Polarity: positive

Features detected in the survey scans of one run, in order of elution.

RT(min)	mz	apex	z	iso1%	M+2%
16.35	493.467	1.1e1	-	-	-
16.35	592.583	5.8e1	-	-	-
16.35	596.600	4.8e1	-	-	-
16.35	554.565	4.6e1	-	-	-
16.35	644.615	3.5e1	-	-	-
16.35	581.587	3.2e1	-	-	-
16.35	678.686	2.6e1	-	-	-
16.35	504.447	1.5e1	-	-	-
16.36	634.634	3.5e1	-	-	-
16.36	660.641	3.5e1	-	-	-
16.36	664.666	2.8e1	-	-	-
16.36	142.995	1.6e1	-	-	-
16.36	163.998	1.4e1	-	-	-
16.36	495.478	1.2e1	-	-	-
16.37	552.549	5.3e1	1	46	-
16.37	562.540	3.9e1	1	41	-
16.37	658.637	2.6e1	-	-	-
16.37	145.960	2.5e1	-	-	-
16.37	565.554	2.5e1	-	-	-
16.37	111.521	1.9e1	-	-	-
16.37	651.661	1.8e1	-	-	-
16.37	451.798	1.1e1	-	-	-
16.38	594.604	5.5e1	-	-	-
16.38	604.580	4.2e1	-	-	-
16.38	624.651	3.1e1	-	-	-
16.38	565.540	3.0e1	-	-	-
16.38	628.590	2.5e1	-	-	-
16.38	149.027	1.4e1	-	-	-
16.39	622.630	5.2e1	-	-	-
16.39	582.600	4.4e1	-	-	-
16.39	510.507	3.4e1	-	-	-
16.39	574.535	2.9e1	-	-	-
16.39	579.580	2.6e1	-	-	-
16.40	564.561	4.9e1	-	-	-
16.40	650.652	3.4e1	-	-	-
16.40	532.474	1.8e1	-	-	-
16.41	536.517	4.8e1	-	-	-
16.41	453.799	2.8e1	-	-	-
16.41	391.299	2.0e1	-	-	-
16.41	679.683	1.7e1	-	-	-
16.41	525.509	1.4e1	-	-	-
16.41	612.193	6.2e1	-	-	-
16.41	590.578	5.1e1	-	-	-
16.41	596.617	4.1e1	-	-	-
16.41	223.993	3.0e1	-	-	-
16.41	563.530	2.6e1	-	-	-
16.41	715.209	2.0e1	-	-	-
16.41	105.958	2.0e1	-	-	-
16.41	656.605	1.9e1	-	-	-
16.41	635.639	1.8e1	-	-	-
16.41	693.710	1.3e1	-	-	-
16.42	616.586	3.6e1	-	-	-
16.42	569.598	2.2e1	-	-	-
16.42	484.488	2.2e1	-	-	-
16.42	531.376	1.4e1	-	-	-
16.42	112.521	1.2e1	-	-	-
16.42	677.669	1.2e1	-	-	-
16.43	550.530	4.5e1	-	-	-
16.43	610.628	3.9e1	-	-	-
16.43	103.960	3.6e1	-	-	-
16.43	630.608	3.4e1	-	-	-
16.43	588.548	3.3e1	-	-	-
16.43	524.520	3.2e1	-	-	-
16.43	273.171	2.9e1	-	-	-
16.43	621.613	2.9e1	-	-	-
16.43	243.891	2.9e1	-	-	-
16.43	625.213	1.9e1	-	-	-
16.43	698.650	1.5e1	-	-	-
16.43	701.673	1.4e1	-	-	-
16.43	101.017	1.3e1	-	-	-
16.44	613.190	3.3e1	-	-	-
16.44	623.646	2.4e1	-	-	-
16.44	688.674	2.2e1	-	-	-
16.44	549.517	1.8e1	-	-	-
16.44	464.414	1.5e1	-	-	-
16.45	538.538	5.7e1	-	-	-
16.45	620.620	5.3e1	-	-	-
16.45	663.665	1.9e1	-	-	-
16.45	250.185	1.6e1	-	-	-
16.46	590.566	5.5e1	-	-	-
16.46	580.585	5.4e1	-	-	-
16.46	338.346	5.2e1	-	-	-
16.46	604.589	4.1e1	-	-	-
16.46	642.597	2.7e1	-	-	-
16.46	647.637	2.0e1	-	-	-
16.46	413.280	1.8e1	-	-	-
16.46	539.550	1.7e1	-	-	-
16.46	615.152	1.0e1	-	-	-
16.46	605.582	2.9e1	-	-	-
16.46	744.595	1.9e1	-	-	-
16.46	497.497	9.6e0	-	-	-
16.47	146.985	5.8e1	-	-	-
16.47	619.608	3.0e1	-	-	-
16.48	660.651	3.0e1	-	-	-
16.48	526.431	2.4e1	-	-	-
16.48	443.342	2.1e1	-	-	-
16.49	624.191	3.0e1	-	-	-
16.49	186.987	2.3e1	-	-	-
16.49	498.512	2.1e1	-	-	-
16.49	686.661	2.0e1	-	-	-
16.49	480.465	1.4e1	-	-	-
16.50	578.574	5.4e1	-	-	-
16.50	494.816	2.1e1	-	-	-
16.50	631.582	2.0e1	-	-	-
16.50	170.984	1.0e1	-	-	-
16.50	528.449	8.7e0	-	-	-
16.51	616.570	3.0e1	1	53	-
16.51	646.627	2.7e1	-	-	-
16.51	583.613	1.8e1	-	-	-
16.51	443.351	1.8e1	-	-	-
16.51	641.566	8.3e0	-	-	-
16.52	632.614	3.6e1	-	-	-
16.52	658.624	2.6e1	-	-	-
16.52	124.090	1.7e1	-	-	-
16.52	519.465	1.0e1	-	-	-
16.52	630.595	3.1e1	-	-	-
16.52	487.380	2.0e1	-	-	-
16.52	625.652	1.6e1	-	-	-
16.53	636.633	2.6e1	-	-	-
16.53	532.473	2.0e1	-	-	-
16.53	399.310	1.6e1	-	-	-
16.53	483.454	8.1e0	-	-	-
16.54	608.610	4.6e1	-	-	-
16.54	610.632	3.7e1	-	-	-
16.54	646.635	3.4e1	-	-	-
16.54	595.602	2.8e1	-	-	-
16.54	676.679	2.3e1	-	-	-
16.54	684.633	1.3e1	-	-	-
16.54	517.447	8.6e0	-	-	-
16.55	592.591	6.1e1	-	-	-
16.55	568.582	4.6e1	-	-	-
16.55	182.986	4.5e1	-	-	-
16.55	215.130	2.0e1	-	-	-
16.55	413.290	1.9e1	-	-	-
16.55	626.566	1.8e1	-	-	-
16.55	555.572	1.5e1	-	-	-
16.55	149.028	1.5e1	-	-	-
16.55	157.084	1.0e1	-	-	-
16.56	663.656	2.0e1	-	-	-
16.56	561.534	1.6e1	-	-	-
16.56	513.510	1.1e1	-	-	-
16.56	393.300	9.1e0	-	-	-
16.57	582.603	4.4e1	-	-	-
16.57	548.525	2.9e1	-	-	-
16.57	606.602	5.3e1	-	-	-
16.58	633.616	2.1e1	-	-	-
16.58	556.585	1.4e1	-	-	-
16.59	616.590	2.9e1	-	-	-
16.59	553.551	2.3e1	-	-	-
16.59	567.571	2.1e1	-	-	-
16.59	678.703	1.8e1	-	-	-
16.59	484.491	1.4e1	-	-	-
16.59	124.092	9.1e0	-	-	-
16.60	590.573	4.1e1	-	-	-
16.60	602.575	3.1e1	-	-	-
16.60	453.794	2.5e1	-	-	-
16.60	217.106	1.9e1	-	-	-
16.60	661.635	1.3e1	-	-	-
16.60	111.522	1.2e1	-	-	-
16.61	184.994	3.0e1	-	-	-
16.61	548.516	2.9e1	-	-	-
16.61	690.708	1.9e1	-	-	-
16.61	600.547	1.7e1	-	-	-
16.61	706.740	1.6e1	-	-	-
16.61	355.297	1.0e1	-	-	-
16.62	540.544	2.6e1	-	-	-
16.62	102.082	2.2e1	-	-	-
16.62	110.024	2.2e1	-	-	-
16.62	609.618	2.2e1	-	-	-
16.62	105.958	1.9e1	-	-	-
16.62	663.674	1.6e1	-	-	-
16.62	570.602	1.6e1	-	-	-
16.62	549.526	1.4e1	-	-	-
16.62	470.460	1.1e1	-	-	-
16.62	250.182	1.0e1	-	-	-
16.63	538.536	3.6e1	-	-	-
16.63	510.502	2.7e1	-	-	-
16.63	546.509	1.8e1	-	-	-
16.63	631.607	1.3e1	-	-	-
16.63	518.473	1.2e1	-	-	-
16.63	667.684	8.8e0	-	-	-
16.63	634.628	3.5e1	-	-	-
16.63	534.506	3.0e1	-	-	-
16.63	628.591	2.0e1	-	-	-
16.63	481.454	8.2e0	-	-	-
16.64	494.476	1.9e1	-	-	-
16.64	597.625	1.6e1	-	-	-
16.64	359.237	1.4e1	-	-	-
16.64	454.451	9.1e0	-	-	-
16.65	554.568	2.9e1	-	-	-
16.65	665.678	1.2e1	-	-	-
16.66	436.353	3.8e1	-	-	-
16.66	619.617	1.9e1	-	-	-
16.66	110.020	1.3e1	-	-	-
16.66	661.673	1.1e1	-	-	-
16.67	536.515	2.9e1	-	-	-
16.67	582.602	2.9e1	-	-	-
16.67	602.563	2.9e1	-	-	-
16.67	429.244	2.9e1	-	-	-
16.67	635.626	2.3e1	-	-	-
16.67	170.105	1.8e1	-	-	-
16.67	438.397	1.1e1	-	-	-
16.68	608.625	4.9e1	-	-	-
16.68	630.606	2.4e1	-	-	-
16.68	605.593	2.0e1	-	-	-
16.68	643.598	9.1e0	-	-	-
16.68	703.709	8.1e0	-	-	-
16.68	593.594	2.7e1	-	-	-
16.68	664.662	2.2e1	-	-	-
16.68	600.564	1.8e1	-	-	-
16.68	140.995	1.3e1	-	-	-
16.68	523.500	1.1e1	-	-	-
16.69	592.582	5.1e1	-	-	-
16.69	674.649	3.2e1	-	-	-
16.69	523.512	1.8e1	-	-	-
16.69	656.622	1.6e1	-	-	-
16.69	506.482	1.5e1	-	-	-
16.69	692.674	1.5e1	-	-	-
16.69	171.156	1.3e1	-	-	-
16.69	715.220	1.3e1	-	-	-
16.70	662.656	2.3e1	-	-	-
16.70	574.549	2.2e1	-	-	-
16.70	521.499	9.1e0	-	-	-
16.70	149.936	8.1e0	-	-	-
16.71	487.371	2.0e1	-	-	-
16.71	563.536	1.4e1	-	-	-
16.71	625.642	1.3e1	-	-	-
16.72	102.130	4.2e1	-	-	-
16.72	590.568	4.2e1	-	-	-
16.72	564.559	4.2e1	-	-	-
16.72	581.587	2.7e1	-	-	-
16.72	497.492	1.4e1	-	-	-
16.73	594.599	5.0e1	-	-	-
16.73	524.516	3.2e1	-	-	-
16.73	548.528	3.2e1	-	-	-
16.73	678.693	2.8e1	-	-	-
16.73	664.680	2.3e1	-	-	-
16.73	354.298	8.5e0	-	-	-
16.73	646.623	3.0e1	-	-	-
16.73	677.668	1.7e1	-	-	-
16.73	637.655	1.5e1	-	-	-
16.74	604.588	4.5e1	-	-	-
16.74	550.539	4.2e1	-	-	-
16.74	855.217	3.8e1	-	-	-
16.74	602.574	2.5e1	-	-	-
16.74	443.334	1.8e1	-	-	-
16.74	415.282	1.6e1	-	-	-
16.75	650.654	3.1e1	-	-	-
16.75	638.665	2.7e1	-	-	-
16.75	129.990	1.7e1	-	-	-
16.75	498.508	1.6e1	-	-	-
16.75	100.097	9.4e0	-	-	-
16.75	516.447	8.6e0	-	-	-
16.75	437.388	8.1e0	-	-	-
16.76	592.589	4.9e1	-	-	-
16.76	608.615	3.4e1	-	-	-
16.76	588.540	2.4e1	-	-	-
16.76	512.520	2.1e1	-	-	-
16.76	518.465	2.0e1	-	-	-
16.76	494.471	1.9e1	-	-	-
16.76	586.531	1.4e1	-	-	-
16.76	105.958	1.1e1	-	-	-
16.76	265.965	1.0e1	-	-	-
16.76	710.647	9.1e0	-	-	-
16.77	578.571	4.8e1	-	-	-
16.77	250.189	1.2e1	-	-	-
16.77	504.454	1.2e1	-	-	-
16.77	139.991	1.2e1	-	-	-
16.77	158.968	8.1e0	-	-	-
16.78	273.177	3.9e1	-	-	-
16.78	634.626	3.8e1	-	-	-
16.78	553.560	2.9e1	-	-	-
16.78	690.697	2.2e1	-	-	-
16.78	628.591	2.0e1	-	-	-
16.78	658.645	1.9e1	-	-	-
16.79	568.585	5.3e1	-	-	-
16.79	399.311	2.0e1	-	-	-
16.79	561.499	1.7e1	-	-	-
16.79	700.672	1.6e1	-	-	-
16.79	701.688	1.3e1	-	-	-
16.79	136.027	1.2e1	-	-	-
16.79	547.113	1.1e1	-	-	-
16.79	582.193	5.4e1	1	36	-
16.79	414.270	3.7e1	-	-	-
16.79	676.667	2.8e1	-	-	-
16.79	548.535	2.7e1	-	-	-
16.79	526.428	1.8e1	-	-	-
16.79	452.414	1.2e1	-	-	-
16.79	142.101	8.1e0	-	-	-
16.80	510.505	3.1e1	-	-	-
16.80	611.627	2.2e1	-	-	-
16.80	716.703	1.8e1	-	-	-
16.80	629.587	1.6e1	-	-	-
16.80	575.173	1.5e1	-	-	-
16.81	522.136	5.3e1	-	-	-
16.81	606.602	4.4e1	-	-	-
16.81	394.317	1.3e1	-	-	-
16.82	566.572	4.9e1	1	44	-
16.82	620.615	4.2e1	-	-	-
16.82	636.642	3.8e1	1	58	-
16.82	562.547	3.2e1	-	-	-
16.82	654.615	1.3e1	-	-	-
16.82	491.426	1.2e1	-	-	-
16.83	522.502	3.2e1	-	-	-
16.83	512.531	2.8e1	-	-	-
16.83	399.320	2.4e1	-	-	-
16.83	508.493	2.2e1	-	-	-
16.83	487.375	1.8e1	-	-	-
16.83	575.412	1.3e1	-	-	-
16.83	484.482	1.1e1	-	-	-
16.84	538.533	4.6e1	-	-	-
16.84	576.552	3.9e1	-	-	-
16.84	610.623	2.9e1	-	-	-
16.84	391.293	6.1e1	-	-	-
16.84	618.596	5.5e1	-	-	-
16.84	550.540	3.2e1	-	-	-
16.84	662.658	2.6e1	-	-	-
16.84	555.575	1.8e1	-	-	-
16.84	678.696	1.7e1	-	-	-
16.84	617.567	1.5e1	-	-	-
16.84	478.442	9.1e0	-	-	-
16.85	552.558	4.8e1	-	-	-
16.85	182.196	3.3e1	-	-	-
16.85	576.560	3.1e1	-	-	-
16.85	579.577	2.5e1	-	-	-
16.85	621.614	2.4e1	-	-	-
16.85	715.197	1.3e1	-	-	-
16.85	748.766	1.0e1	-	-	-
16.86	648.646	3.4e1	-	-	-
16.86	551.547	2.0e1	-	-	-
16.86	597.610	1.8e1	-	-	-
16.86	139.993	8.5e0	-	-	-
16.87	393.308	3.4e1	-	-	-
16.87	646.631	3.1e1	-	-	-
16.87	619.607	2.8e1	-	-	-
16.87	560.532	2.7e1	-	-	-
16.87	593.578	2.6e1	-	-	-
16.87	496.495	2.5e1	-	-	-
16.87	215.134	2.2e1	-	-	-
16.87	105.961	1.3e1	-	-	-
16.87	102.085	1.2e1	-	-	-
16.87	691.689	1.1e1	-	-	-
16.87	110.022	8.1e0	-	-	-
16.88	592.586	5.5e1	-	-	-
16.88	604.597	4.3e1	-	-	-
16.88	564.553	3.9e1	-	-	-
16.88	103.960	2.8e1	-	-	-
16.88	642.598	2.1e1	-	-	-
16.88	589.569	1.5e1	-	-	-
16.89	566.563	5.2e1	-	-	-
16.89	600.546	2.3e1	-	-	-
16.89	563.528	1.6e1	-	-	-
16.89	226.958	1.2e1	-	-	-
16.89	500.504	9.7e0	-	-	-
16.90	610.631	3.9e1	-	-	-
16.90	591.568	2.5e1	-	-	-
16.90	664.665	2.5e1	-	-	-
16.90	622.626	3.7e1	-	-	-
16.90	630.601	3.0e1	-	-	-
16.90	609.610	2.9e1	-	-	-
16.91	443.332	2.1e1	-	-	-
16.91	129.989	1.3e1	-	-	-
16.91	514.540	1.0e1	-	-	-
16.92	660.637	2.6e1	-	-	-
16.92	716.707	1.1e1	-	-	-
16.92	669.591	9.7e0	-	-	-
16.93	141.962	5.0e1	-	-	-
16.93	596.609	4.3e1	-	-	-
16.93	621.626	2.5e1	-	-	-
16.93	149.027	2.4e1	-	-	-
16.93	673.637	1.4e1	-	-	-
16.93	549.530	1.4e1	-	-	-
16.93	654.669	1.3e1	-	-	-
16.93	693.717	1.2e1	-	-	-
16.94	632.620	3.3e1	-	-	-
16.94	562.540	3.2e1	-	-	-
16.94	215.124	2.3e1	-	-	-
16.94	569.578	1.8e1	-	-	-
16.95	536.519	3.1e1	-	-	-
16.95	652.656	2.5e1	-	-	-
16.95	619.597	2.4e1	-	-	-
16.95	577.551	1.9e1	-	-	-
16.95	574.545	1.8e1	-	-	-
16.95	392.305	1.6e1	-	-	-
16.95	558.493	1.3e1	-	-	-
16.95	637.642	3.1e1	-	-	-
16.95	124.088	1.1e1	-	-	-
16.95	110.020	1.0e1	-	-	-
16.96	634.634	4.2e1	-	-	-
16.96	579.565	2.5e1	-	-	-
16.96	570.610	1.3e1	-	-	-
16.96	655.586	1.0e1	-	-	-
16.96	105.956	9.9e0	-	-	-
16.97	273.170	4.7e1	-	-	-
16.97	554.563	3.3e1	-	-	-
16.97	668.624	1.3e1	-	-	-
16.97	136.028	8.2e0	-	-	-
16.98	620.610	4.4e1	-	-	-
16.98	550.542	3.6e1	-	-	-
16.99	157.082	8.1e0	-	-	-
